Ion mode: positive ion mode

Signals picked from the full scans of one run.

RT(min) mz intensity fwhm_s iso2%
17.77 699.652 1.8e1 4 -
17.78 624.637 6.1e1 9 -
17.78 562.523 5.1e1 10 -
17.78 581.571 4.7e1 6 -
17.78 700.669 4.6e1 5 -
17.78 129.987 4.4e1 6 -
17.78 702.669 4.1e1 3 -
17.78 722.412 2.7e1 4 -
17.78 569.576 2.6e1 6 -
17.78 1045.763 2.5e1 5 -
17.78 629.574 4.5e1 3 -
17.78 741.868 4.4e1 3 -
17.78 587.522 3.1e1 6 -
17.78 496.477 2.7e1 5 -
17.78 555.560 2.4e1 4 -
17.79 577.543 4.7e1 6 -
17.79 536.519 4.5e1 7 -
17.79 540.542 4.0e1 3 -
17.79 703.681 3.1e1 4 -
17.79 525.513 2.7e1 9 -
17.79 545.469 2.3e1 6 -
17.79 500.523 1.7e1 5 -
17.79 486.497 1.6e1 2 -
17.80 665.672 4.8e1 5 -
17.82 102.508 4.2e1 3 -
17.82 101.507 3.3e1 2 -
17.82 101.010 3.0e1 2 -
17.83 244.889 4.7e1 5 -
17.83 121.961 4.2e1 3 -
17.83 224.990 3.6e1 2 -
17.83 178.989 3.7e1 3 -
17.83 124.959 2.5e1 7 -
17.83 139.929 1.9e1 2 -
17.84 125.963 3.5e1 3 -
17.84 108.965 1.5e1 3 -
17.85 127.968 1.9e1 8 -
17.85 530.653 1.5e1 3 -
17.86 280.918 2.1e1 4 -
17.87 274.861 5.8e1 6 -
17.87 140.958 4.1e1 3 -
17.87 217.866 3.0e1 4 -
17.88 458.739 4.1e1 5 -
17.88 225.898 3.2e1 2 -
17.88 362.784 2.4e1 4 -
17.88 139.467 2.4e1 4 -
17.88 575.647 2.2e1 5 -
17.88 394.743 2.2e1 3 -
17.88 526.679 1.7e1 4 -
17.88 558.651 1.5e1 3 -
17.88 425.759 5.4e1 4 -
17.88 212.881 3.6e1 3 -
17.88 397.745 3.5e1 4 -
17.88 429.735 3.1e1 5 -
17.88 315.818 2.3e1 4 -
17.88 414.737 2.2e1 4 -
17.89 312.810 3.4e1 6 -
17.89 174.956 3.2e1 3 -
17.89 133.929 2.5e1 2 -
17.89 287.893 1.6e1 3 -
17.89 211.897 1.3e1 3 -
17.90 131.933 4.4e1 6 -
17.90 172.960 4.2e1 4 -
17.90 215.886 1.9e1 3 -
17.91 199.983 5.8e1 4 -
17.91 358.813 4.7e1 3 -
17.91 375.791 1.7e1 2 -
17.91 291.865 1.6e1 5 -
17.92 143.961 3.4e1 6 -
17.92 300.889 2.9e1 4 -
17.92 262.856 2.9e1 5 -
17.92 163.994 2.4e1 7 -
17.92 137.990 1.9e1 7 -
17.93 184.980 4.1e1 4 -
17.93 126.966 3.5e1 8 -
17.93 263.869 2.2e1 4 -
17.93 283.908 1.3e1 3 -
17.94 408.789 4.2e1 5 -
17.94 304.889 3.4e1 9 -
17.94 187.958 1.8e1 3 -
17.94 112.958 6.1e1 14 -
17.94 110.520 2.9e1 11 -
17.94 127.456 2.0e1 12 -
17.94 109.021 1.7e1 8 -
17.94 276.893 1.4e1 7 -
17.95 131.927 2.2e1 3 -
17.96 206.430 1.9e1 4 -
17.97 350.868 3.5e1 5 -
17.97 139.992 1.8e1 5 -
17.97 146.980 1.4e1 3 -
17.97 654.633 1.4e1 4 -
17.97 421.767 1.3e1 4 -
17.98 210.925 5.4e1 7 -
17.98 309.838 3.2e1 6 -
17.98 185.919 2.4e1 5 -
17.99 173.950 1.4e1 8 -
17.99 386.824 3.5e1 5 -
18.00 303.880 3.5e1 3 -
18.00 136.461 1.5e1 8 -
18.00 191.929 1.4e1 11 -
18.01 249.389 2.2e1 8 -
18.02 414.745 5.9e1 21 -
18.02 126.959 1.8e1 7 -
18.03 133.972 2.7e1 8 -
18.04 185.962 4.1e1 12 -
18.04 134.478 1.6e1 3 -
18.04 537.725 1.4e1 4 -
18.04 176.973 1.3e1 4 -
18.04 427.779 1.3e1 5 -
18.05 146.978 2.5e1 13 -
18.05 576.671 2.4e1 6 -
18.05 149.957 2.3e1 8 -
18.05 155.995 2.0e1 4 -
18.05 503.754 1.6e1 6 -
18.06 334.876 6.1e1 5 -
18.06 310.847 5.2e1 11 -
18.06 165.449 4.1e1 14 -
18.06 223.912 2.5e1 11 -
18.06 173.950 1.4e1 8 -
18.06 242.891 1.3e1 6 -
18.06 129.956 1.3e1 7 -
18.07 414.750 5.6e1 4 -
18.08 140.962 1.9e1 11 -
18.08 187.962 1.3e1 3 -
18.09 125.471 2.3e1 14 -
18.10 184.972 2.6e1 7 -
18.10 185.918 2.0e1 9 -
18.10 249.393 1.3e1 6 -
18.11 338.846 4.5e1 7 -
18.11 100.508 1.7e1 5 -
18.12 225.896 1.4e1 8 -
18.13 256.889 2.0e1 4 -
18.15 304.894 2.1e1 7 -
18.15 244.868 1.8e1 4 -
18.15 311.856 1.3e1 6 -
18.16 263.867 3.2e1 7 -
18.16 241.884 2.9e1 12 -
18.17 144.935 2.2e1 7 -
18.17 412.760 2.0e1 5 -
18.18 115.968 4.6e1 23 -
18.19 415.751 1.5e1 4 -
18.19 125.469 1.3e1 3 -
18.19 361.796 1.3e1 4 -
18.19 134.477 1.3e1 5 -
18.20 139.966 6.0e1 26 -
18.20 234.948 5.9e1 7 -
18.21 408.791 3.7e1 4 -
18.21 263.863 2.9e1 12 -
18.21 185.965 1.4e1 5 -
18.22 117.933 2.2e1 7 -
18.22 126.970 1.9e1 5 -
18.22 171.998 1.3e1 3 -
18.23 287.893 6.0e1 10 -
18.24 111.022 3.5e1 5 -
18.25 143.963 4.9e1 14 -
18.25 310.850 3.7e1 5 -
18.25 100.510 1.3e1 5 -
18.26 336.855 1.4e1 5 -
18.27 263.867 3.1e1 5 -
18.27 154.986 5.7e1 5 -
18.27 363.790 2.7e1 9 -
18.29 260.879 1.4e1 4 -
18.30 144.975 1.4e1 5 -
18.32 118.945 2.2e1 4 -
18.33 415.756 1.4e1 8 -
18.33 236.948 1.4e1 8 -
18.34 111.974 3.7e1 4 -
18.36 310.849 3.0e1 5 -
18.36 241.887 2.3e1 11 -
18.36 156.970 1.3e1 5 -
18.38 408.789 2.5e1 3 -
18.38 193.926 4.6e1 4 -
18.39 135.946 1.6e1 8 -
18.39 291.858 1.3e1 3 -
18.40 111.970 3.5e1 9 -
18.41 112.958 2.1e1 5 -
18.43 246.867 5.3e1 5 -
18.43 303.883 1.6e1 9 -
18.43 414.750 3.0e1 5 -
18.46 408.781 2.2e1 4 -
18.49 143.960 5.0e1 35 -
18.49 293.839 1.5e1 4 -
18.50 146.939 2.1e1 12 -
18.53 186.959 4.2e1 19 -
18.54 414.743 2.3e1 10 -
18.54 246.862 3.7e1 5 -
18.54 256.887 1.4e1 4 -
18.56 154.967 1.9e1 3 -
18.57 263.868 2.6e1 13 -
18.57 338.838 2.0e1 6 -
18.58 115.970 2.1e1 8 -
18.59 159.969 2.1e1 5 -
18.60 117.937 4.1e1 22 -
18.60 241.882 1.9e1 2 -
18.60 408.786 1.5e1 4 -
18.65 135.949 2.9e1 13 -
18.65 112.957 1.6e1 8 -
18.66 107.953 2.3e1 21 -
18.67 142.965 3.7e1 17 -
18.69 193.923 2.7e1 6 -
18.69 100.933 2.7e1 16 -
18.70 338.843 1.7e1 5 -
18.71 145.931 4.1e1 5 -
18.71 195.916 1.8e1 4 -
18.71 163.941 1.6e1 6 -
18.71 139.026 1.4e1 3 -
18.72 263.867 2.9e1 6 -
18.72 135.945 2.9e1 9 -
18.72 159.968 1.9e1 7 -
18.73 414.739 1.5e1 6 -
18.75 143.959 3.9e1 9 -
18.75 114.972 2.1e1 5 -
18.76 235.871 1.4e1 8 -
18.77 262.863 1.3e1 3 -
18.78 408.785 1.5e1 5 -
18.82 258.884 2.9e1 9 -
18.82 263.873 1.8e1 5 -
18.83 235.871 1.4e1 8 -
18.84 100.935 2.6e1 4 -
18.84 163.943 1.9e1 9 -
18.87 100.932 2.2e1 5 -
18.89 143.962 3.8e1 6 -
18.92 145.931 4.6e1 7 -
18.93 139.969 2.5e1 4 -
18.94 145.936 5.1e1 9 -
18.94 146.940 3.0e1 26 -
18.94 263.868 1.7e1 6 -
18.95 142.961 2.6e1 3 -
18.95 195.917 1.3e1 4 -
18.96 100.934 2.0e1 32 -
18.98 135.946 4.1e1 14 -
18.98 246.867 2.0e1 11 -
19.01 139.966 1.9e1 4 -
19.03 193.926 1.7e1 4 -
19.07 258.890 2.3e1 3 -
19.07 193.921 2.0e1 15 -
19.10 117.936 5.2e1 36 -
19.10 163.944 1.8e1 7 -
19.11 135.948 4.5e1 6 -
19.11 145.931 4.5e1 13 -
19.12 107.953 3.5e1 13 -
19.14 186.958 2.7e1 13 -
19.14 258.894 1.8e1 3 -
19.16 135.945 3.2e1 3 -
19.18 114.964 1.3e1 7 -
19.25 143.960 3.8e1 19 -
19.26 258.891 2.1e1 3 -
19.29 235.873 1.4e1 4 -
19.30 145.934 4.8e1 10 -
19.30 262.863 1.6e1 5 -
19.34 143.962 2.7e1 5 -
19.36 146.938 2.3e1 10 -
19.36 159.963 1.7e1 2 -
19.36 135.947 3.6e1 15 -
19.36 186.962 2.9e1 11 -
19.36 139.964 1.5e1 2 -
19.39 258.891 1.6e1 6 -
19.43 128.953 3.9e1 12 -
19.46 145.929 4.1e1 3 -
